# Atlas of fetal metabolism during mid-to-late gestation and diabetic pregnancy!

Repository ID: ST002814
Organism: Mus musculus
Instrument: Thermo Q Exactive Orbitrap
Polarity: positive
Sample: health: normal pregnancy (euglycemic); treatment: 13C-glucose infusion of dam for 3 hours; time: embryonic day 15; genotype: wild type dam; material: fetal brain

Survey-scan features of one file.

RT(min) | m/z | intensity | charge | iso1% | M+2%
0.52 | 234.039 | 4.6e3 | - | - | -
0.58 | 212.179 | 4.8e4 | - | - | -
0.58 | 239.128 | 4.5e3 | - | - | -
0.63 | 157.170 | 4.8e4 | 1 | 10 | -
0.63 | 174.149 | 4.5e3 | - | - | -
0.69 | 212.047 | 5.4e3 | - | - | -
0.69 | 213.132 | 4.9e3 | - | - | -
0.69 | 234.064 | 4.6e3 | - | - | -
0.75 | 171.137 | 2.1e4 | - | - | -
0.75 | 104.082 | 7.3e3 | - | - | -
0.75 | 89.071 | 4.8e3 | - | - | -
0.75 | 140.070 | 3.9e3 | - | - | -
0.86 | 212.055 | 1.9e4 | - | - | -
0.86 | 171.174 | 7.0e3 | - | - | -
0.86 | 161.117 | 4.7e3 | - | - | -
0.86 | 426.163 | 4.5e3 | - | - | -
0.86 | 184.966 | 4.1e3 | - | - | -
0.92 | 212.140 | 1.1e4 | - | - | -
0.92 | 212.068 | 6.6e3 | - | - | -
0.92 | 271.226 | 5.5e3 | - | - | -
0.92 | 423.247 | 4.7e3 | - | - | -
0.92 | 194.129 | 4.3e3 | - | - | -
0.92 | 184.181 | 4.2e3 | - | - | -
0.98 | 244.226 | 6.4e3 | - | - | -
0.98 | 82.053 | 4.9e3 | - | - | -
0.98 | 234.116 | 4.5e3 | - | - | -
0.98 | 175.107 | 4.4e3 | - | - | -
0.98 | 229.126 | 4.1e3 | - | - | -
0.98 | 254.149 | 4.1e3 | - | - | -
1.03 | 164.136 | 4.2e3 | - | - | -
1.03 | 177.086 | 4.1e3 | - | - | -
1.03 | 257.222 | 3.8e3 | - | - | -
1.09 | 212.175 | 7.4e4 | - | - | -
1.09 | 212.016 | 4.5e4 | - | - | -
1.09 | 405.198 | 1.2e4 | - | - | -
1.09 | 391.960 | 8.3e3 | - | - | -
1.09 | 207.133 | 5.4e3 | - | - | -
1.09 | 627.114 | 4.9e3 | - | - | -
1.09 | 239.236 | 4.8e3 | - | - | -
1.09 | 224.091 | 4.7e3 | - | - | -
1.09 | 265.165 | 4.6e3 | - | - | -
1.09 | 241.144 | 4.2e3 | - | - | -
1.09 | 240.135 | 4.2e3 | - | - | -
1.09 | 333.188 | 4.0e3 | - | - | -
1.15 | 212.063 | 6.5e4 | - | - | -
1.15 | 104.059 | 7.9e3 | - | - | -
1.15 | 171.120 | 7.1e3 | - | - | -
1.15 | 147.080 | 4.9e3 | - | - | -
1.15 | 191.128 | 4.8e3 | - | - | -
1.15 | 382.039 | 4.3e3 | - | - | -
1.20 | 104.074 | 5.5e3 | - | - | -
1.20 | 227.163 | 4.3e3 | - | - | -
1.20 | 166.050 | 4.3e3 | - | - | -
1.32 | 315.157 | 1.6e5 | - | - | -
1.42 | 834.528 | 2.2e5 | - | - | -
1.42 | 886.554 | 2.2e5 | - | - | -
1.42 | 808.514 | 2.0e5 | - | - | -
1.42 | 877.560 | 1.3e5 | - | - | -
1.47 | 772.582 | 2.3e5 | - | - | -
1.47 | 716.522 | 2.2e5 | 1 | 68 | -
1.47 | 760.802 | 2.1e5 | - | - | -
1.47 | 856.580 | 1.9e5 | - | - | -
1.47 | 790.572 | 1.8e5 | - | - | -
1.47 | 359.315 | 1.6e5 | - | - | -
1.47 | 762.503 | 1.6e5 | - | - | -
1.47 | 92.509 | 1.5e5 | - | - | -
1.47 | 752.519 | 1.5e5 | - | - | -
1.47 | 87.287 | 1.4e5 | - | - | -
1.47 | 90.177 | 1.3e5 | - | - | -
1.52 | 450.378 | 2.3e5 | - | - | -
1.52 | 87.511 | 2.3e5 | - | - | -
1.52 | 400.305 | 2.3e5 | - | - | -
1.52 | 87.175 | 2.2e5 | - | - | -
1.52 | 364.341 | 2.0e5 | - | - | -
1.52 | 84.061 | 2.0e5 | - | - | -
1.52 | 78.615 | 2.0e5 | - | - | -
1.52 | 570.456 | 2.0e5 | - | - | -
1.52 | 496.420 | 1.9e5 | - | - | -
1.52 | 199.169 | 1.9e5 | - | - | -
1.52 | 716.556 | 1.8e5 | - | - | -
1.52 | 371.315 | 1.8e5 | - | - | -
1.52 | 776.553 | 1.7e5 | - | - | -
1.52 | 576.410 | 1.7e5 | - | - | -
1.52 | 388.341 | 1.4e5 | - | - | -
1.52 | 540.446 | 1.4e5 | - | - | -
1.52 | 311.305 | 1.3e5 | - | - | -
1.52 | 89.394 | 9.4e4 | - | - | -
1.56 | 532.383 | 2.3e5 | - | - | -
1.56 | 306.299 | 2.1e5 | - | - | -
1.56 | 140.886 | 2.1e5 | - | - | -
1.56 | 390.321 | 2.1e5 | - | - | -
1.56 | 341.315 | 2.0e5 | - | - | -
1.56 | 733.069 | 1.9e5 | - | - | -
1.56 | 738.505 | 1.9e5 | - | - | -
1.56 | 452.394 | 1.9e5 | - | - | -
1.56 | 424.362 | 1.8e5 | - | - | -
1.56 | 760.024 | 1.8e5 | - | - | -
1.56 | 760.815 | 1.7e5 | - | - | -
1.56 | 380.336 | 1.7e5 | - | - | -
1.56 | 72.044 | 1.6e5 | - | - | -
1.56 | 432.237 | 1.5e5 | - | - | -
1.56 | 86.060 | 1.0e5 | - | - | -
1.61 | 482.404 | 2.3e5 | - | - | -
1.61 | 858.598 | 2.2e5 | - | - | -
1.61 | 732.026 | 2.0e5 | - | - | -
1.61 | 862.629 | 1.9e5 | - | - | -
1.61 | 740.583 | 1.5e5 | - | - | -
1.61 | 336.310 | 1.5e5 | - | - | -
1.61 | 212.200 | 1.4e5 | - | - | -
1.61 | 676.490 | 1.4e5 | - | - | -
1.61 | 356.279 | 1.3e5 | - | - | -
1.66 | 236.112 | 2.3e5 | - | - | -
1.66 | 270.242 | 2.2e5 | - | - | -
1.66 | 209.190 | 2.1e5 | - | - | -
1.66 | 557.503 | 1.5e5 | - | - | -
1.66 | 228.195 | 1.5e5 | - | - | -
1.66 | 299.361 | 1.4e5 | - | - | -
1.66 | 299.441 | 1.3e5 | - | - | -
1.66 | 267.122 | 1.3e5 | - | - | -
1.66 | 128.107 | 1.0e5 | - | - | -
1.66 | 196.169 | 1.0e5 | - | - | -
1.71 | 184.169 | 2.2e5 | - | - | -
1.71 | 71.085 | 2.2e5 | - | - | -
1.71 | 295.273 | 2.1e5 | - | - | -
1.71 | 401.158 | 2.0e5 | - | - | -
1.71 | 438.297 | 1.8e5 | - | - | -
1.71 | 256.155 | 1.8e5 | - | - | -
1.71 | 158.154 | 1.7e5 | - | - | -
1.71 | 70.065 | 1.2e5 | - | - | -
1.71 | 223.096 | 1.1e5 | - | - | -
1.76 | 172.169 | 2.1e5 | - | - | -
1.76 | 224.185 | 2.1e5 | - | - | -
1.76 | 330.336 | 1.9e5 | - | - | -
1.76 | 424.341 | 1.8e5 | - | - | -
1.76 | 316.211 | 1.4e5 | - | - | -
1.76 | 256.371 | 1.2e5 | - | - | -
1.76 | 182.154 | 1.1e5 | - | - | -
1.76 | 169.122 | 1.1e5 | - | - | -
1.76 | 200.164 | 9.4e4 | - | - | -
1.81 | 272.258 | 1.9e5 | - | - | -
1.81 | 432.279 | 1.8e5 | - | - | -
1.81 | 109.101 | 1.4e5 | - | - | -
1.81 | 195.138 | 1.3e5 | - | - | -
1.81 | 225.148 | 1.2e5 | - | - | -
1.81 | 308.221 | 1.2e5 | - | - | -
1.81 | 169.086 | 1.0e5 | - | - | -
1.86 | 300.289 | 1.7e5 | - | - | -
1.86 | 210.170 | 1.2e5 | - | - | -
1.91 | 193.143 | 2.2e5 | - | - | -
1.91 | 244.227 | 2.0e5 | - | - | -
1.91 | 344.279 | 1.7e5 | - | - | -
1.91 | 283.337 | 1.6e5 | - | - | -
1.91 | 224.164 | 1.2e5 | - | - | -
1.91 | 563.703 | 1.1e5 | - | - | -
1.91 | 180.102 | 8.6e4 | - | - | -
1.95 | 192.148 | 2.0e5 | - | - | -
1.95 | 183.101 | 1.8e5 | - | - | -
1.95 | 155.106 | 1.7e5 | - | - | -
1.95 | 111.117 | 1.0e5 | - | - | -
1.95 | 141.091 | 8.4e4 | - | - | -
2.01 | 139.112 | 2.1e5 | - | - | -
2.01 | 216.159 | 2.0e5 | - | - | -
2.01 | 171.101 | 1.9e5 | - | - | -
2.01 | 186.112 | 1.7e5 | - | - | -
2.01 | 218.138 | 1.6e5 | - | - | -
2.01 | 158.117 | 1.5e5 | - | - | -
2.01 | 204.069 | 1.2e5 | - | - | -
2.01 | 377.345 | 9.2e4 | - | - | -
2.05 | 124.087 | 2.0e5 | - | - | -
2.05 | 172.116 | 1.7e5 | - | - | -
2.05 | 153.091 | 1.3e5 | - | - | -
2.11 | 348.310 | 1.6e5 | - | - | -
2.11 | 383.326 | 1.5e5 | - | - | -
2.11 | 146.117 | 1.3e5 | - | - | -
2.11 | 359.315 | 1.1e5 | - | - | -
2.11 | 381.297 | 1.0e5 | - | - | -
2.11 | 224.185 | 5.4e4 | - | - | -
2.11 | 275.105 | 4.7e4 | - | - | -
2.16 | 168.123 | 1.2e5 | - | - | -
2.16 | 152.047 | 1.2e5 | - | - | -
2.16 | 125.071 | 1.1e5 | - | - | -
2.16 | 212.011 | 8.7e4 | - | - | -
2.16 | 262.192 | 6.5e4 | - | - | -
2.16 | 353.266 | 3.5e4 | - | - | -
2.22 | 151.096 | 1.4e5 | - | - | -
2.22 | 130.086 | 1.1e5 | - | - | -
2.22 | 462.297 | 9.5e4 | - | - | -
2.22 | 162.058 | 9.5e4 | - | - | -
2.22 | 304.211 | 8.9e4 | - | - | -
2.22 | 143.081 | 8.0e4 | - | - | -
2.22 | 251.102 | 6.4e4 | - | - | -
2.22 | 101.071 | 4.3e4 | - | - | -
2.22 | 194.075 | 4.2e4 | - | - | -
2.27 | 170.117 | 2.1e5 | - | - | -
2.27 | 208.154 | 2.1e5 | - | - | -
2.27 | 173.128 | 1.2e5 | - | - | -
2.27 | 174.022 | 9.6e4 | - | - | -
2.27 | 100.076 | 7.2e4 | - | - | -
2.27 | 156.102 | 6.6e4 | - | - | -
2.27 | 206.084 | 3.9e4 | - | - | -
